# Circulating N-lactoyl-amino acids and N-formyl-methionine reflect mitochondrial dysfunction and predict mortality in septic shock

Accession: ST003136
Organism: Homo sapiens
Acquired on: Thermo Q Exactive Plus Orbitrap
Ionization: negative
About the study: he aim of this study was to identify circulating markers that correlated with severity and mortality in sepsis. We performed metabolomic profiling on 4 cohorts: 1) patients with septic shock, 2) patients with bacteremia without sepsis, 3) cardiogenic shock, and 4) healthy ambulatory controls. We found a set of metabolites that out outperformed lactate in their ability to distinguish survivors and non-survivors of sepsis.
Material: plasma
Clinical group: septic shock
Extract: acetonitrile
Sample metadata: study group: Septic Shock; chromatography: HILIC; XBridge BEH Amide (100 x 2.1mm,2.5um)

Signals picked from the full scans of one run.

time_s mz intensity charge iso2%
87 415.217 7.4e5 - -
87 269.212 7.0e5 - -
87 211.170 5.9e5 - -
87 291.125 4.7e5 2 -
87 295.228 4.6e5 - -
87 225.070 4.3e5 2 -
87 431.317 4.0e5 1 -
87 293.212 3.3e5 1 -
87 583.256 2.5e5 - -
87 246.992 2.5e5 - -
87 146.061 2.3e5 - -
87 443.175 2.2e5 - -
87 415.322 2.0e5 - -
87 247.145 2.0e5 - -
87 118.030 1.9e5 - -
87 130.059 1.9e5 - -
87 557.457 1.5e5 - -
87 190.051 1.5e5 - -
87 491.338 1.2e5 - -
87 136.040 1.0e5 - -
87 166.051 9.8e4 - -
87 223.134 9.4e4 - -
87 321.243 9.3e4 - -
87 319.228 9.2e4 - -
87 230.997 7.7e4 - -
89 185.155 6.9e5 1 -
89 173.987 5.1e5 - -
89 188.002 4.0e5 1 -
89 329.176 3.9e5 1 -
89 419.208 3.7e5 - -
89 178.087 3.2e5 - -
89 267.197 2.5e5 - -
89 206.086 1.6e5 - -
89 277.145 1.3e5 - -
89 219.139 1.1e5 - -
89 258.044 9.6e4 - -
89 209.155 9.4e4 - -
89 155.062 8.9e4 - -
89 470.258 6.7e4 - -
89 313.079 5.3e4 - -
89 111.009 5.3e4 - -
89 127.051 5.2e4 - -
90 142.051 7.6e5 - -
90 864.576 7.5e5 1 -
90 159.118 6.9e5 1 -
90 205.123 6.7e5 - -
90 87.045 5.1e5 - -
90 257.046 3.7e5 - -
90 359.187 2.6e5 - -
90 178.992 2.6e5 - -
90 852.614 2.4e5 1 27
90 397.179 2.2e5 - -
90 191.108 2.2e5 - -
90 102.064 2.1e5 - -
90 892.607 1.7e5 1 -
90 826.597 1.7e5 - -
90 894.622 1.4e5 - -
90 149.134 1.1e5 - -
90 849.577 1.1e5 - -
90 255.133 9.7e4 - -
90 227.998 8.6e4 - -
90 301.181 8.1e4 - -
91 137.024 6.5e5 1 -
91 331.192 5.9e5 1 -
91 221.155 5.6e5 1 -
91 162.020 5.3e5 - -
91 838.561 5.0e5 1 -
91 823.561 3.9e5 - -
91 404.208 3.3e5 1 -
91 243.197 3.1e5 1 -
91 309.171 2.6e5 - -
91 173.072 2.6e5 - -
91 200.039 2.3e5 - -
91 378.193 1.9e5 - -
91 446.219 1.7e5 - -
91 245.093 1.7e5 - -
91 407.208 1.3e5 - -
91 209.118 1.2e5 - -
91 851.595 1.1e5 - -
91 147.020 1.1e5 - -
91 361.202 1.0e5 - -
91 575.468 9.2e4 - -
91 573.453 8.9e4 - -
91 287.223 8.8e4 - -
91 269.140 8.6e4 - -
91 376.097 8.1e4 - -
91 93.512 7.3e4 - -
91 152.986 6.3e4 - -
92 746.514 7.3e5 1 -
92 236.106 7.2e5 1 -
92 790.536 5.7e5 1 -
92 239.165 5.0e5 - -
92 774.545 4.3e5 1 -
92 788.521 2.9e5 - -
92 772.529 2.6e5 - -
92 825.578 2.1e5 - -
92 776.559 2.0e5 - -
92 220.147 2.0e5 - -
92 445.333 1.9e5 - -
92 827.595 1.8e5 - -
92 147.118 1.6e5 - -
92 180.067 1.4e5 - -
92 593.479 1.3e5 1 -
92 473.364 1.2e5 - -
92 219.114 1.0e5 - -
92 495.333 8.1e4 - -
92 595.495 7.4e4 - -
92 591.463 7.4e4 - -
92 282.208 5.8e4 - -
92 285.207 5.3e4 - -
92 93.624 5.2e4 - -
93 155.071 6.4e5 1 -
93 814.561 4.8e5 1 -
93 284.223 4.3e5 - -
93 736.493 4.3e5 1 -
93 90.734 3.6e5 - -
93 429.301 3.4e5 - -
93 793.559 3.0e5 1 -
93 752.523 1.7e5 - -
93 171.012 1.6e5 - -
93 90.845 1.6e5 - -
93 135.056 1.4e5 - -
93 830.590 1.3e5 - -
93 107.038 1.2e5 - -
93 363.218 9.6e4 - -
93 181.123 8.1e4 - -
93 90.732 7.8e4 - -
93 797.546 7.1e4 - -
93 91.069 5.3e4 - -
93 197.049 5.1e4 - -
93 207.103 4.4e4 - -
94 425.255 7.3e5 1 -
94 279.614 7.0e5 2 -
94 180.103 6.6e5 1 -
94 801.576 4.8e5 1 -
94 453.232 2.3e5 - -
94 804.576 1.5e5 1 -
94 90.958 1.1e5 - -
94 225.125 1.1e5 - -
94 333.207 8.7e4 - -
94 408.239 8.5e4 - -
94 803.561 7.8e4 - -
94 788.550 7.0e4 - -
94 219.066 6.1e4 - -
94 195.033 6.0e4 - -
96 247.073 7.8e5 2 -
96 194.046 6.9e5 - -
96 455.248 6.8e5 1 -
96 445.190 5.0e5 1 -
96 82.954 3.3e5 - -
96 155.108 3.1e5 - -
96 387.185 2.2e5 - -
96 123.045 2.0e5 - -
96 315.254 1.5e5 - -
96 223.061 1.4e5 - -
96 92.051 1.1e5 - -
96 84.951 1.0e5 - -
96 265.075 8.0e4 - -
96 201.113 5.5e4 - -
97 181.087 5.3e5 - -
97 885.550 5.2e5 1 -
97 205.135 5.1e5 - -
97 253.145 5.1e5 - -
97 91.056 4.4e5 - -
97 183.103 4.0e5 - -
97 221.083 3.8e5 - -
97 280.622 3.1e5 - -
97 431.211 3.0e5 1 -
97 149.024 2.6e5 - -
97 188.952 2.5e5 - -
97 201.150 2.5e5 - -
97 234.077 2.3e5 - -
97 861.550 2.1e5 - -
97 128.035 2.0e5 - -
97 233.067 1.9e5 - -
97 511.364 1.7e5 - -
97 190.949 1.6e5 - -
97 120.046 1.3e5 - -
97 833.519 1.2e5 - -
97 313.239 1.1e5 - -
97 103.004 1.1e5 - -
97 153.103 9.6e4 - -
97 199.134 9.5e4 - -
97 311.223 8.2e4 - -
97 413.164 7.4e4 - -
97 195.103 7.1e4 - -
97 224.971 6.6e4 - -
97 154.051 6.6e4 - -
97 199.098 6.2e4 - -
97 247.585 6.0e4 - -
97 267.091 5.8e4 - -
97 229.181 5.7e4 - -
98 498.290 7.2e5 1 -
98 202.051 6.9e5 - -
98 497.349 4.1e5 1 -
98 761.581 4.0e5 1 -
98 134.895 3.4e5 - -
98 759.566 3.2e5 1 -
98 211.134 3.1e5 - -
98 423.098 3.0e5 - -
98 173.118 2.5e5 - -
98 85.030 2.4e5 - -
98 255.080 2.0e5 2 -
98 733.550 1.8e5 1 -
98 427.216 1.4e5 - -
98 189.056 1.3e5 - -
98 439.374 1.2e5 - -
98 314.097 1.1e5 - -
98 425.201 1.0e5 - -
98 138.056 1.0e5 - -
98 156.013 9.6e4 - -
98 787.596 8.5e4 - -
98 744.566 7.3e4 - -
98 509.312 6.2e4 - -
98 406.224 5.6e4 - -
98 329.234 4.4e4 - -
99 159.103 7.7e5 1 -
99 247.083 6.8e5 1 -
99 423.239 3.7e5 1 -
99 211.059 2.2e5 - -
99 263.129 1.8e5 - -
99 157.051 1.3e5 - -
99 178.051 7.5e4 - -
99 268.639 6.4e4 - -
99 385.239 4.5e4 - -
99 136.052 3.7e4 - -
100 582.378 5.8e5 1 -
100 141.092 4.3e5 1 -
100 153.019 1.6e5 - -
100 602.346 1.5e5 1 -
100 336.160 1.3e5 - -
100 197.082 9.7e4 - -
100 299.639 9.6e4 - -
100 600.285 8.9e4 - -
100 329.649 8.3e4 - -
100 177.041 6.8e4 - -
100 202.087 5.8e4 - -
100 297.125 4.4e4 - -
100 85.066 4.3e4 - -
100 128.072 4.1e4 - -
101 537.331 6.8e5 1 -
101 580.362 6.7e5 1 -
101 449.255 6.4e5 1 -
101 578.347 3.5e5 1 -
101 510.253 2.9e5 1 96
101 563.346 9.8e4 - -
101 556.326 9.7e4 - -
101 585.352 7.5e4 - -
101 261.631 7.3e4 - -
101 624.389 7.0e4 - -
101 300.200 4.5e4 - -
103 391.286 6.6e5 - -
103 512.269 6.1e5 1 -
103 262.070 3.9e5 2 -
103 328.162 3.7e5 2 -
103 480.310 3.4e5 1 -
103 552.331 2.0e5 1 -
103 256.629 1.8e5 - -
103 500.278 1.5e5 - -
103 478.294 1.5e5 - -
103 254.073 1.1e5 - -
103 540.331 9.0e4 - -
103 253.615 8.8e4 - -
103 581.321 7.6e4 - -
104 452.279 1.9e5 - -
104 287.612 1.9e5 - -
104 476.278 1.0e5 - -
104 143.991 5.4e4 - -
105 243.899 2.4e5 - -
105 245.895 8.7e4 - -
105 124.984 5.7e4 - -
105 526.315 3.9e4 - -
106 161.914 3.1e5 - -
106 819.551 2.8e5 1 -
106 821.567 2.3e5 1 -
106 843.551 6.9e4 - -
106 377.093 4.9e4 - -
106 793.535 4.3e4 - -
106 845.566 4.2e4 - -
106 162.914 3.8e4 - -
106 115.921 3.5e4 - -
106 129.034 3.2e4 - -
107 263.023 2.5e5 - -
107 166.015 1.6e5 - -
107 162.940 1.4e5 - -
107 847.581 1.0e5 1 -
107 122.025 8.7e4 - -
107 762.541 4.7e4 - -
109 129.031 1.8e5 - -
109 180.055 1.3e5 - -
109 203.997 9.4e4 - -
109 191.056 6.2e4 - -
109 764.556 6.0e4 - -
109 122.036 4.6e4 - -
109 425.124 3.5e4 - -
110 221.084 9.9e4 - -
110 129.039 4.9e4 - -
110 209.082 4.7e4 - -
110 509.312 2.8e4 - -
111 164.035 3.4e5 - -
111 117.030 3.1e5 - -
111 274.080 3.0e5 1 -
111 427.270 1.1e5 1 -
111 149.061 6.5e4 - -
111 214.033 6.3e4 - -
111 268.997 5.4e4 - -
111 148.970 4.8e4 - -
111 430.245 4.7e4 - -
111 243.992 4.6e4 - -
111 164.986 4.3e4 - -
111 329.650 4.1e4 - -
111 231.944 3.4e4 - -
111 229.047 2.9e4 - -
112 130.066 3.7e5 1 -
112 331.061 1.7e5 - -
112 197.118 7.9e4 - -
112 134.007 4.9e4 - -
112 198.997 4.7e4 - -
112 133.051 4.3e4 - -
112 203.129 3.7e4 - -
112 240.036 3.7e4 - -
112 147.963 3.1e4 - -
112 213.045 3.0e4 - -
114 188.072 5.9e5 1 -
114 243.056 1.6e5 - -
114 171.986 1.1e5 - -
114 156.024 8.8e4 - -
114 398.124 6.1e4 - -
114 132.868 5.7e4 - -
114 123.056 4.8e4 - -
114 159.118 4.4e4 - -
114 446.087 4.2e4 - -
114 276.018 2.8e4 - -
115 113.097 1.7e5 - -
115 136.892 1.6e5 - -
115 171.103 1.5e5 1 -
115 101.981 7.9e4 - -
115 212.038 4.2e4 - -
115 200.018 4.0e4 - -
116 183.066 3.7e4 - -
116 191.035 3.1e4 - -
116 158.082 3.1e4 - -
117 254.982 6.0e5 1 -
117 134.895 5.0e5 - -
117 367.037 8.3e4 - -
117 119.947 8.0e4 - -
117 221.039 7.4e4 - -
117 222.992 3.6e4 - -
117 264.013 3.2e4 - -
117 369.034 3.1e4 - -
117 334.089 2.8e4 - -
118 197.043 1.0e5 - -
118 223.055 9.9e4 - -
118 271.094 7.1e4 - -
118 283.076 6.0e4 - -
118 135.895 5.6e4 - -
118 190.051 5.5e4 - -
118 389.270 3.9e4 - -
118 329.234 3.5e4 - -
118 199.018 3.3e4 - -
118 213.017 3.1e4 - -
118 168.981 2.8e4 - -
118 132.900 2.7e4 - -
120 179.035 4.8e5 1 -
120 78.919 3.0e5 - -
120 242.176 1.0e5 - -
120 115.081 8.1e4 - -
120 115.037 7.0e4 - -
120 127.076 6.7e4 - -
120 250.034 6.4e4 - -
120 163.051 5.4e4 - -
120 155.033 4.8e4 - -
120 250.109 4.7e4 - -
120 160.040 4.7e4 - -
120 444.224 4.4e4 - -
120 168.999 3.7e4 - -
120 115.000 3.4e4 - -
120 146.082 3.1e4 - -
120 121.944 3.0e4 - -
120 171.056 2.7e4 - -
121 147.045 3.1e5 1 -
121 102.010 2.9e4 - -
121 96.970 2.8e4 - -
122 165.894 3.8e5 - -
122 163.897 3.8e5 - -
122 412.985 1.2e5 - -
122 410.987 1.1e5 - -
122 145.041 3.0e4 - -
123 293.008 1.3e5 - -
123 125.036 1.2e5 - -
123 353.018 8.1e4 - -
123 351.020 6.8e4 - -
123 451.307 6.7e4 1 -
123 885.550 5.6e4 1 -
123 165.048 4.4e4 - -
125 392.289 1.5e5 - -
125 291.010 1.1e5 - -
125 463.153 7.4e4 - -
125 303.681 5.8e4 - -
125 176.850 5.7e4 - -
